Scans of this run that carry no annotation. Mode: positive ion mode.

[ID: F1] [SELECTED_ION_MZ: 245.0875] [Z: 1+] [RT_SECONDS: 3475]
mz,Abundance (%)
54.9630,11
55.9380,5
81.0501,6
83.0980,8
84.0520,15
86.0420,13
99.0500,6
111.0350,5
131.1501,5
140.1050,13
144.9771,51
160.9081,55
162.9500,100
171.0720,8
178.9800,6
204.0450,6
215.0880,11
217.0560,52
218.8981,16
222.0291,45
227.1001,7
235.1690,5

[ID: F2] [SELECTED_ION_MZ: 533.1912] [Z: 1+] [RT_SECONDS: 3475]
mz,Abundance (%)
73.0350,27
91.0250,20
149.0930,35
150.0190,21
167.1101,43
168.0040,15
221.0131,64
221.9290,71
225.0490,67
226.0490,63
226.8450,18
238.8990,83
239.2050,43
239.8880,100
295.0211,16
296.1910,40
299.1511,60
300.0221,67
356.0630,17
369.0900,15
369.9861,25
393.3950,17

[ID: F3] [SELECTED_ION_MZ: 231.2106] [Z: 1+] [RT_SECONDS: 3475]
mz,Abundance (%)
54.9941,54
81.0311,64
83.0791,55
94.9341,53
100.9441,81
105.1051,35
107.0641,35
109.1070,92
111.0751,96
115.0251,39
121.1110,74
131.0351,42
133.1211,91
138.9661,43
142.8751,59
147.0151,44
151.9491,55
157.0881,54
161.0430,74
175.0791,99
203.0901,96
213.1511,100

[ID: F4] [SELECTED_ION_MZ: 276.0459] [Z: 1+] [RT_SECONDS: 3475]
mz,Abundance (%)
56.9710,9
57.9940,11
83.1090,17
91.0121,16
93.0071,9
96.9250,10
99.0640,100
110.9501,9
135.0320,24
137.0931,11
139.0981,9
153.0010,14
177.0400,15
183.0761,12
202.0901,28
204.0370,77
215.9621,11
217.1530,9
221.9740,37
234.2651,9
248.9851,14
258.1730,12

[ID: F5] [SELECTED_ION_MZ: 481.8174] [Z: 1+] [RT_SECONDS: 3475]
mz,Abundance (%)
133.9970,50
141.9980,48
145.8460,48
263.2670,53
268.2150,42
276.9001,59
285.7330,47
295.9641,48
298.1150,73
301.1230,100
322.2530,56
324.8830,40
341.0481,43
357.2811,47
358.9670,77
366.3510,50
379.0970,56
397.2981,33
401.6540,41
408.0130,98
413.2220,44
464.9040,34

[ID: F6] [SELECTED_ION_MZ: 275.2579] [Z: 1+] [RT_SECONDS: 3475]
mz,Abundance (%)
57.0010,100
68.9860,52
70.9630,28
81.0920,29
83.0451,67
97.0561,25
105.0830,81
125.1200,33
133.0600,51
135.0980,50
144.9721,32
147.1311,34
159.0710,37
161.1060,55
163.1191,48
187.1941,32
197.2441,25
219.0591,58
229.2660,29
231.1200,25
233.2041,38
257.0050,56

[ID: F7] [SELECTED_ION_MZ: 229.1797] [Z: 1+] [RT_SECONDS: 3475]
mz,Abundance (%)
54.9740,14
56.9830,5
66.9880,3
69.0551,22
73.0001,5
80.9690,3
83.0051,5
88.0731,11
95.0270,7
97.0741,3
100.1261,100
101.0860,3
108.0001,22
108.9761,6
114.0840,13
114.9990,11
122.9940,3
141.9941,3
150.9140,7
173.0830,3
183.0290,4
211.0690,4

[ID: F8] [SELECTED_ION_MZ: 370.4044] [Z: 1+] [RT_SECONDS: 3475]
mz,Abundance (%)
56.9200,5
71.0240,5
73.0290,9
91.1270,6
92.0251,6
148.9671,76
149.9900,52
166.9371,63
168.0230,56
168.9231,7
225.8630,5
227.1680,3
280.9460,6
282.0220,30
283.9050,11
284.2640,6
298.0370,5
298.9700,33
299.9401,100
308.1140,4
327.0320,7
328.0160,15

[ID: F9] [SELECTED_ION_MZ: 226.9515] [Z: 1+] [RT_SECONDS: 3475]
mz,Abundance (%)
54.9291,100
56.9380,2
73.0431,21
83.0520,54
84.9041,3
209.1990,2

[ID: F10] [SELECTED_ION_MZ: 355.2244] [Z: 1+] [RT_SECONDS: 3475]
mz,Abundance (%)
56.9740,5
71.0200,3
73.0421,65
74.9570,2
87.0331,2
91.0691,67
95.0130,3
189.1481,2
268.9401,20
285.0161,100
285.7180,3
338.9970,3

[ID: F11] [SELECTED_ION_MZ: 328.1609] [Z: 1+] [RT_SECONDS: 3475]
mz,Abundance (%)
71.0220,2
97.0700,3
98.9800,100
129.0730,2
174.8710,8
176.9631,5
187.1980,3
221.0780,3
222.1250,11
225.9770,4
227.0221,3
239.0920,5
240.0630,9
311.1800,2

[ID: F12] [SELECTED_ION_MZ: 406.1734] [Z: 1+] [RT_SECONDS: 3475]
mz,Abundance (%)
71.0350,14
142.0400,22
142.9960,14
149.1170,32
154.0371,19
184.9350,15
207.0381,13
218.8480,17
222.9940,27
224.0910,21
226.1440,13
227.0921,41
229.1170,28
230.9281,24
241.0980,14
242.9530,13
282.9660,11
286.9240,16
297.2410,14
302.8730,25
368.0030,17
406.1780,100

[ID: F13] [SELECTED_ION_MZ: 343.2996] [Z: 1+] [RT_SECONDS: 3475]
mz,Abundance (%)
54.9450,10
56.9790,16
73.0411,26
75.0280,7
91.0660,39
93.0140,7
94.9580,10
101.0350,23
104.9451,54
109.1060,11
111.0881,8
115.0001,12
123.0100,9
163.0470,100
175.0631,9
202.1580,22
220.0350,42
227.0831,7
315.1861,7
324.8590,12
325.1841,9
326.8900,14

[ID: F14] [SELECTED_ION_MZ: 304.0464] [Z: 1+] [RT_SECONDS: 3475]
mz,Abundance (%)
55.0370,9
56.9610,17
83.9450,7
84.9701,8
95.0320,14
99.0820,100
100.0540,31
111.0761,8
121.0150,10
133.1460,8
159.9331,14
201.0620,14
203.1620,7
213.0700,17
214.0860,10
215.9100,21
230.9851,8
241.7661,7
247.2121,16
257.0650,40
267.9570,9
285.0750,16

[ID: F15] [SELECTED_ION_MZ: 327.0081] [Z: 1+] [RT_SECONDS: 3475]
mz,Abundance (%)
56.9510,10
73.0900,6
83.0131,5
85.0790,6
90.8891,6
98.9820,40
99.9641,4
141.9871,5
154.0061,8
175.1251,5
202.0060,4
221.0880,100
224.9720,43
226.8400,4
230.0640,4
234.0610,11
238.2670,7
239.1050,87
248.2501,4
252.0961,5
310.2171,6
311.0370,9

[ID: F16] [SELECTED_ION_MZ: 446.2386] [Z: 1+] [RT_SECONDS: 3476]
mz,Abundance (%)
71.0760,4
72.9571,28
74.0691,6
90.9810,24
92.0281,6
99.0201,95
149.0130,19
150.0340,10
166.9830,15
185.1730,5
203.1201,17
204.0990,14
205.0430,12
225.0370,9
318.8230,5
325.7791,7
341.9480,14
343.9940,7
357.2811,5
358.9480,31
359.9110,100
430.1310,5

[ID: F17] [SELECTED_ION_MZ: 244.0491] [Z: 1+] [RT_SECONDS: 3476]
mz,Abundance (%)
54.9450,79
73.0060,28
83.0650,100
84.9200,22
102.9680,10
111.9911,26
113.9390,4
115.9520,8
116.8850,6
129.9390,13
131.9880,13
141.0140,7
157.8780,18
159.9530,75
160.8890,5
161.9961,5
169.9440,8
186.0640,4
214.0490,5
216.0230,37
226.0860,15
234.0010,11

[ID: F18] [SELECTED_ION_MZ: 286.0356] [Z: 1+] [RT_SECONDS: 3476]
mz,Abundance (%)
57.0180,25
71.0621,9
84.9800,13
97.0170,8
99.0040,11
100.0840,8
111.1280,7
125.1351,13
144.9180,35
152.9780,8
160.9281,26
162.9200,63
173.0490,11
178.8550,9
197.1730,11
216.9010,26
219.0200,100
244.0300,7
244.9800,24
251.1751,10
262.8740,19
270.0651,8

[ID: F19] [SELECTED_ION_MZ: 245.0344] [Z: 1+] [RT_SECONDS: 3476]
mz,Abundance (%)
54.9710,12
56.0490,6
57.0170,9
72.9281,6
82.9910,13
83.9841,13
86.0670,8
99.0741,16
133.0460,9
140.0500,14
144.9630,63
158.9481,9
160.9780,57
162.9821,100
171.0010,10
178.8790,13
203.9480,14
214.9350,15
217.0320,60
219.0700,14
222.0771,41
234.8951,6

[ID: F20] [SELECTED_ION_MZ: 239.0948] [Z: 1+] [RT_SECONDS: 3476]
mz,Abundance (%)
44.9921,23
54.9290,12
56.9820,19
73.0470,45
73.9110,11
80.9941,16
83.0211,29
88.8740,23
90.9460,33
91.8741,34
95.8641,13
100.1380,14
104.9620,21
106.0801,14
107.1300,16
111.1421,16
116.8760,18
138.0950,15
153.9770,15
158.0061,44
212.1621,16
222.0661,100

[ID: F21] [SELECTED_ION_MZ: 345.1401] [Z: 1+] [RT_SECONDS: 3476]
mz,Abundance (%)
56.9650,13
72.9570,25
85.9960,16
90.9620,14
92.1181,15
95.0020,11
96.9441,13
115.0740,12
129.1270,12
164.9610,20
181.1031,22
200.9740,13
203.9970,39
215.0851,11
222.1840,100
231.0711,22
239.1220,13
245.2341,12
254.9101,26
306.9830,12
326.9400,33
328.0070,20

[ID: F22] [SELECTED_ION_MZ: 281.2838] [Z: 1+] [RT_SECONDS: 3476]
mz,Abundance (%)
57.0170,33
58.9250,12
69.0340,11
71.0690,10
73.0490,59
83.0730,8
85.0730,9
87.0820,9
90.9680,34
94.9800,20
99.0360,8
109.0601,11
137.1130,15
141.1010,8
148.9440,16
149.8150,8
151.0251,22
179.0570,8
192.9760,7
263.0620,16
265.0070,38
266.9060,100

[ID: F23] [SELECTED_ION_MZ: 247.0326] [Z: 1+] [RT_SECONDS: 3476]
mz,Abundance (%)
54.9280,20
57.0750,19
59.0000,15
69.0561,15
70.0080,13
72.9750,13
81.0350,16
100.0670,20
115.1311,13
119.0971,16
121.0431,20
134.9720,22
140.1170,21
148.9990,35
161.0420,18
162.9580,12
173.0960,16
175.0620,18
189.1181,24
219.1480,33
224.0161,100
229.0670,35

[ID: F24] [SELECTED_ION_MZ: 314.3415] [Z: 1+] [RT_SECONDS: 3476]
mz,Abundance (%)
54.9600,31
56.9990,3
80.9920,18
91.0311,100
92.0500,50
99.0860,5
149.0000,36
149.9610,32
152.9791,3
225.1270,41
226.2410,2

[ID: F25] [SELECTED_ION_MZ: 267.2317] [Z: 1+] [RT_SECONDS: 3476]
mz,Abundance (%)
54.9631,22
56.9760,72
68.9381,50
81.0550,43
83.0830,22
84.9760,89
95.0640,50
97.0460,24
98.9331,100
109.0500,55
111.0310,19
135.1630,36
169.1140,19
171.1221,18
191.2040,19
209.0320,19
221.1800,22
225.1260,20
226.1821,46
231.0410,38
243.9590,82
248.9410,98

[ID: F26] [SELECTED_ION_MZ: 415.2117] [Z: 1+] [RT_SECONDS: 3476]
mz,Abundance (%)
57.0360,5
73.0731,49
86.1220,6
88.1081,5
91.0840,29
119.0960,69
148.9970,4
166.9031,6
203.0181,7
212.9340,4
227.0430,5
243.1180,7
257.0191,5
307.8070,5
311.1820,6
327.2120,4
333.4090,4
344.9970,100
368.8631,6
372.1210,5
384.8040,7
398.0160,5

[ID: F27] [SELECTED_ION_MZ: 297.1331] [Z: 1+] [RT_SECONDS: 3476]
mz,Abundance (%)
56.9630,44
69.0540,27
71.1040,29
73.0720,27
74.0240,22
81.0480,27
82.0550,26
85.0900,21
86.9641,22
90.9950,55
93.0830,20
98.9780,57
190.0461,21
225.0581,38
225.9920,54
226.9601,94
227.8481,100
228.1610,68
229.0261,25
230.0890,27
282.1161,42
283.9321,47

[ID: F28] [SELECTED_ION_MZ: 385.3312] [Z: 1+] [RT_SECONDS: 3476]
mz,Abundance (%)
72.9670,14
91.0711,18
99.0360,10
149.0611,16
159.9100,3
166.9530,19
221.0930,46
224.9870,100
226.9620,19
229.0000,3
239.0800,43
244.0600,3
281.1470,3
295.1250,14
299.0390,28
313.2390,3

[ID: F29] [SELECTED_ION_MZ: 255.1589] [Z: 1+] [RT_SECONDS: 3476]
mz,Abundance (%)
54.9870,28
56.9991,100
69.0420,50
71.0350,22
81.0570,18
83.1070,50
85.0840,24
95.0200,17
97.0980,38
98.9260,25
107.0360,14
109.0390,12
111.0881,14
113.9881,22
134.9460,21
139.0100,13
142.0090,27
166.9200,10
181.0271,19
199.1251,11
209.1030,10
237.1670,10

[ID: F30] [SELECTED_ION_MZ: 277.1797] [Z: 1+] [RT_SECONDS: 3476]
mz,Abundance (%)
57.0010,28
59.9680,100
80.9841,17
85.1210,17
90.9011,11
101.0010,12
121.0831,15
122.9980,11
135.9741,21
137.0860,11
156.9831,18
159.1280,19
162.0250,19
172.9411,12
203.9831,12
207.2550,14
218.0181,12
226.9630,11
231.2630,12
231.8840,10
236.1261,36
260.1561,10

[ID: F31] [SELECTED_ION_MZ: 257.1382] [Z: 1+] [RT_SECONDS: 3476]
mz,Abundance (%)
54.9090,29
56.9431,100
68.9230,32
71.0060,35
81.1080,28
83.0800,19
84.9521,23
89.0750,38
95.0810,31
97.1080,16
107.9960,37
111.0400,22
135.8521,20
141.0470,20
142.0480,49
145.0170,19
159.0580,25
169.0911,16
175.0720,18
201.0880,20
210.9870,29
239.2780,17

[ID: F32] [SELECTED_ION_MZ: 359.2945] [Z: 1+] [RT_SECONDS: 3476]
mz,Abundance (%)
54.9001,6
55.9981,3
73.0700,6
81.0440,4
83.0541,3
91.0511,7
94.9920,3
99.0290,100
100.0701,41
152.9511,4
163.0111,3
177.0261,5
207.0110,3
225.0490,3
225.9890,5
260.9651,4
269.9820,10
273.0770,4
324.9410,4
340.9020,8
341.3720,3
345.0500,4

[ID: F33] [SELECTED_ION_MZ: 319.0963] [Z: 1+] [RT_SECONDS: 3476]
mz,Abundance (%)
74.9300,10
83.0630,9
89.1050,9
98.8820,100
113.0691,12
121.0570,46
146.9940,14
159.1650,7
168.0271,11
179.1331,8
186.9951,8
201.0040,8
214.8550,8
216.8411,9
225.0020,29
247.2141,9
259.1270,9
263.1360,12
272.9160,8
283.1471,8
301.1760,18
309.0091,14

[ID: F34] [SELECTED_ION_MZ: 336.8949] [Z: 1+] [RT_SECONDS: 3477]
mz,Abundance (%)
81.0021,45
85.0890,23
86.9060,100
90.9230,21
109.0881,52
132.8420,38
151.0490,26
155.0571,22
186.9761,21
209.0720,17
211.0010,36
220.9920,28
243.0731,57
249.0961,20
252.9041,17
255.1190,28
273.1110,29
301.2071,28
308.7760,67
309.0970,51
319.3800,50
320.2550,32

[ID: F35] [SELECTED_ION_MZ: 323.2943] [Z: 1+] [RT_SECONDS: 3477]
mz,Abundance (%)
56.9900,53
59.0140,90
69.0771,63
70.8980,67
82.9201,68
104.9691,39
108.9770,42
113.1250,55
123.0670,86
131.0670,72
136.9410,40
148.9711,84
155.1740,48
163.0280,72
174.9930,60
177.0891,42
192.9340,43
199.0000,49
213.0011,70
235.1970,48
263.1601,39
305.2751,100

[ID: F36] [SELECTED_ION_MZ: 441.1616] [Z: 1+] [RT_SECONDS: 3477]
mz,Abundance (%)
98.9660,100
315.0391,4
351.8370,14
352.1740,24
352.6840,4
395.1541,2
405.2861,2
423.3170,3

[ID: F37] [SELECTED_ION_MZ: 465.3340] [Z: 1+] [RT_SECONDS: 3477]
mz,Abundance (%)
70.9140,11
73.0400,20
91.1051,26
149.9790,10
166.9591,11
170.8670,8
236.9461,8
293.0261,8
299.1880,8
310.1420,13
320.7040,9
342.0451,8
342.9571,23
344.0990,13
346.1451,8
360.0890,48
361.0510,76
361.9601,100
387.0800,12
388.0490,7
432.1521,83
447.9491,20

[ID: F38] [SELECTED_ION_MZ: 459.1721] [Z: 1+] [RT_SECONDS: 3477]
mz,Abundance (%)
73.0050,41
91.0390,22
148.9870,64
149.9491,29
167.0430,44
167.9620,17
221.0230,34
221.9970,32
225.0331,100
226.0470,65
226.8331,13
228.1620,8
239.1270,40
240.0800,61
246.0490,8
282.1371,9
295.8900,9
296.1920,15
299.1150,62
299.9670,63
300.3690,10
370.0751,20

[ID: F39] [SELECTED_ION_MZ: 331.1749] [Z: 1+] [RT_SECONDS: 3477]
mz,Abundance (%)
56.9120,5
71.0081,3
79.0290,3
91.0891,11
98.9710,100
100.9210,3
107.0331,3
110.9410,3
117.0401,7
123.0021,5
148.8520,3
161.1281,3
171.0761,3
174.8000,2
175.1791,3
177.0911,3
211.0871,3
228.9700,10
261.3020,3
270.9780,10
271.3360,8
313.1600,5

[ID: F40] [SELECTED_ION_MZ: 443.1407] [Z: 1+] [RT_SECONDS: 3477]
mz,Abundance (%)
56.9551,7
71.0631,12
121.0611,5
139.1290,12
149.1260,3
167.1120,3
185.0560,24
203.1051,100
222.0170,3
239.0640,3
240.1450,2
315.2450,3

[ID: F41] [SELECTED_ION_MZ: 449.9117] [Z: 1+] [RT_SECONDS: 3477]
mz,Abundance (%)
73.0231,34
91.0250,40
98.9920,100
196.8991,17
208.9380,82
210.7820,71
211.1360,25
224.9380,34
285.0430,15
320.9510,38
322.7070,42
323.1180,19
353.2981,18
354.7560,16
355.1951,61
356.1431,15
378.9420,15
390.3111,31
404.9500,14
409.1560,24
415.0731,38
432.9750,23

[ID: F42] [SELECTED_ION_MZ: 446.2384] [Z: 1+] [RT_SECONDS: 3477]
mz,Abundance (%)
56.9631,13
71.0460,19
73.0231,11
84.9950,25
91.0190,12
92.1071,3
99.0050,12
149.0791,100
149.8550,3
167.0390,21
168.8100,3
222.9921,4
225.0551,6
226.8751,4
327.0740,4
342.9330,7
343.2370,6
344.8810,3
358.9840,5
359.6920,3
360.0710,9
360.9901,48

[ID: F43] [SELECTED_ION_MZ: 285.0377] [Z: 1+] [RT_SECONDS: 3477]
mz,Abundance (%)
56.9410,20
62.9860,22
68.9550,87
73.0030,15
97.0720,17
99.0051,100
111.1271,91
125.0721,27
160.8811,20
161.8710,40
163.0440,21
172.0720,15
201.0251,15
211.0570,16
215.0920,15
217.8900,24
223.1131,20
231.2121,22
240.9560,13
245.1421,18
245.9650,18
269.1901,48

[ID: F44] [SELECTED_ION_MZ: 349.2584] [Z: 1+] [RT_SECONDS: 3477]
mz,Abundance (%)
56.9280,17
59.0390,4
70.0200,4
81.0050,6
93.1151,4
120.0970,7
122.9941,6
147.0320,100
148.9031,18
195.0660,4
207.8670,6
209.0660,10
228.9840,43
246.8881,5
248.7170,5
249.2181,5
254.8670,4
259.1100,6
270.0450,4
270.9060,9
316.0830,5
331.1100,8

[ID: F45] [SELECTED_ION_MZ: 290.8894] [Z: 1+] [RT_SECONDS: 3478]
mz,Abundance (%)
56.9290,38
80.9761,44
105.0600,45
110.8430,21
115.1490,36
121.0130,100
162.9850,22
169.9770,24
175.1010,63
179.0521,34
180.2190,28
189.0751,29
203.0490,21
209.9380,21
215.0411,28
217.0070,24
218.8870,78
230.9960,29
246.9100,24
249.0321,22
267.8820,25
273.2131,80

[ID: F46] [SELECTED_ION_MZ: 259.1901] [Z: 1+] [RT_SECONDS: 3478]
mz,Abundance (%)
54.9150,64
57.9611,5
70.8910,5
84.0750,6
93.8670,5
95.1011,9
97.0960,7
99.0620,10
111.0621,19
113.0510,100
126.8441,5
129.1151,11
130.0380,5
160.1230,8
161.9731,10
169.1131,10
197.2141,5
200.0020,6
204.2250,5
215.9440,12
218.2010,7
242.8230,5

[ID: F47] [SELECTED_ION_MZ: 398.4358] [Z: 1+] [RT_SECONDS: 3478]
mz,Abundance (%)
56.9780,100
58.9810,83
69.0411,27
71.0390,10
72.0281,10
96.9481,18
111.1090,16
125.1021,19
139.1310,18
148.8811,16
167.0840,11
173.0900,25
186.7840,11
193.0740,13
262.2951,11
268.7860,15
293.0080,10
295.2381,21
296.3390,26
320.2210,9
328.1140,10
398.4330,31

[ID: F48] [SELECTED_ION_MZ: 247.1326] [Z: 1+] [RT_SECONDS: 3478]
mz,Abundance (%)
59.0370,21
68.9830,25
95.0740,30
100.0550,20
107.1160,28
109.1270,38
115.0600,30
118.9360,24
120.9520,21
123.1461,18
133.0201,19
139.8780,19
145.1141,19
147.1671,28
148.9571,22
162.8781,34
189.2270,28
190.8911,22
205.2120,19
218.9691,28
223.9600,100
247.1351,78

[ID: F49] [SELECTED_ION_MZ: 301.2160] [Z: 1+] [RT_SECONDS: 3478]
mz,Abundance (%)
54.9630,17
69.0310,21
70.9891,14
83.1030,14
95.0800,14
96.9380,17
106.9650,20
113.1061,23
123.0310,22
126.0581,19
133.0541,15
211.0531,18
214.9120,20
215.2291,15
216.0530,31
217.2121,19
241.9420,100
255.0110,28
260.0231,13
282.7940,16
283.1541,17
285.0980,16

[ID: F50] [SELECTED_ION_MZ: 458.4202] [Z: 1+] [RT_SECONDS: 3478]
mz,Abundance (%)
88.0370,41
109.0920,18
127.1550,100
129.1711,16
134.8560,16
170.2050,18
170.9390,21
181.0151,35
199.0040,21
202.8350,22
203.1490,43
235.2171,17
240.9771,43
298.3550,17
302.0440,17
303.2440,18
309.0800,21
350.0830,16
372.1100,22
389.6540,34
423.2780,23
440.0350,19

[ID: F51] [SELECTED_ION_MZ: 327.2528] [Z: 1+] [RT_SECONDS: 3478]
mz,Abundance (%)
56.9641,4
58.9470,6
67.0761,4
71.0741,4
95.0391,6
99.0031,100
105.0790,2
109.0651,3
113.0071,3
136.9370,4
152.0281,3
153.0650,18
163.1720,3
171.0520,5
174.9480,12
215.1090,4
228.0900,7
228.9920,8
233.0220,31
250.7501,9
251.0990,12
309.2430,3

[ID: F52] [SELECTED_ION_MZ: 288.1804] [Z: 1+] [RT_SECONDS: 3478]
mz,Abundance (%)
69.0550,100
71.0850,27
98.9350,72
100.0930,35
108.0740,32
109.0290,27
112.0290,32
123.1641,37
126.9720,31
133.0271,28
135.0420,29
141.1620,43
142.9450,33
162.1161,50
164.0660,37
170.9271,34
173.1400,25
175.1131,35
241.9280,38
245.7610,47
252.1251,25
271.0190,33

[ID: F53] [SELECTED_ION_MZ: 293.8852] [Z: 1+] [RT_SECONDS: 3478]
mz,Abundance (%)
57.0681,22
88.1031,10
95.0161,13
101.0471,79
122.9200,24
148.9360,12
156.9441,77
159.1590,11
161.1351,100
164.1100,42
171.0990,36
175.2010,19
181.9241,33
202.0430,14
203.0150,56
219.1441,16
221.0160,45
222.1431,20
235.1960,28
235.7710,11
238.0590,13
239.9500,14

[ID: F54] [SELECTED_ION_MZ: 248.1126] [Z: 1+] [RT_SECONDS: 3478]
mz,Abundance (%)
57.0710,100
94.9781,71
99.9410,38
113.9691,34
120.9880,47
124.8831,58
127.1511,47
130.8580,37
134.0560,47
136.1520,84
141.1561,48
150.0770,54
162.9800,81
163.8570,49
164.1610,45
177.9920,50
187.9971,61
198.9491,41
201.8511,34
217.8301,49
220.1990,67
224.9370,99

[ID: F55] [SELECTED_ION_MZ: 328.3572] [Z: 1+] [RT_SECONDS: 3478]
mz,Abundance (%)
59.0030,4
69.0860,4
73.0560,4
91.0700,7
96.0341,3
99.0301,9
111.0141,3
112.9920,4
169.1250,2
181.0941,4
184.0810,5
192.8971,3
201.8870,4
221.0580,80
224.9691,38
230.0850,5
234.0610,4
239.1410,100
252.0901,7
275.1501,4
310.0171,4
310.3470,2

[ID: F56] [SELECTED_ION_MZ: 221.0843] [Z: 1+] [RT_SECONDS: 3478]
mz,Abundance (%)
73.0370,17
74.9910,7
91.0421,22
93.1311,10
95.0010,4
109.0640,2
121.0800,6
148.9610,100
163.0220,2
176.9140,3
205.1521,3
209.0530,8

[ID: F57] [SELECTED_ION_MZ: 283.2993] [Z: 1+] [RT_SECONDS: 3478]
mz,Abundance (%)
54.9460,10
88.0770,37
142.0871,100

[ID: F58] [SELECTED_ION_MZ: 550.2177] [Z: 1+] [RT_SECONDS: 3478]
mz,Abundance (%)
149.1470,27
221.0661,96
222.0880,65
223.0261,44
223.9970,36
225.0050,45
226.1071,43
227.0670,35
228.0760,37
239.0660,87
240.0720,100
241.0280,60
241.8710,35
242.2600,31
295.9810,38
297.0110,47
298.0211,48
300.0450,38
301.2040,30
356.0401,24
370.0121,30
372.2850,46

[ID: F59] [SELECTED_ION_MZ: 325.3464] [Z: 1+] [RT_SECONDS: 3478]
mz,Abundance (%)
57.0790,100
58.9620,18
68.9080,43
70.9470,46
101.0051,19
110.9641,16
115.1271,14
121.1080,11
122.9090,22
125.0890,17
151.8841,12
163.0091,13
202.0810,19
203.1550,26
233.0491,10
237.1020,19
251.1580,15
261.8500,10
263.9810,10
283.0060,11
283.3251,11
302.0340,12

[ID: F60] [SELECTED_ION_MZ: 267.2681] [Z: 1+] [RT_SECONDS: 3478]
mz,Abundance (%)
54.9390,26
56.9470,58
68.9480,29
71.0070,32
80.9511,28
84.9750,64
89.0370,22
95.0740,32
99.0721,100
109.0100,47
119.1121,29
125.0811,31
147.0731,30
149.0300,24
151.0111,23
165.0570,29
221.1260,30
225.0841,34
226.1590,31
243.9520,36
248.7930,37
249.1781,48

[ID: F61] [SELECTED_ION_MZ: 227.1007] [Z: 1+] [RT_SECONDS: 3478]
mz,Abundance (%)
54.9151,100
72.9991,23
83.0281,55
84.9351,3
209.1090,2

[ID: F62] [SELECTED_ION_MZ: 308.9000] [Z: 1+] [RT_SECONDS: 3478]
mz,Abundance (%)
56.9071,8
58.9740,100
84.9320,3
90.9181,5
110.9120,3
117.1340,6
121.1111,2
147.1321,3
154.9951,2
175.0820,3
200.7761,3
232.9070,2
245.0021,6
273.0031,3

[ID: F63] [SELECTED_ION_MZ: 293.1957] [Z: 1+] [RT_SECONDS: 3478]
mz,Abundance (%)
72.9930,25
91.0470,22
225.0531,100
226.9830,17

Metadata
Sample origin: Homo sapiens
Instrument: Orbitrap Eclipse
Method: MS/MS in quadrupole linear ion trap
Material: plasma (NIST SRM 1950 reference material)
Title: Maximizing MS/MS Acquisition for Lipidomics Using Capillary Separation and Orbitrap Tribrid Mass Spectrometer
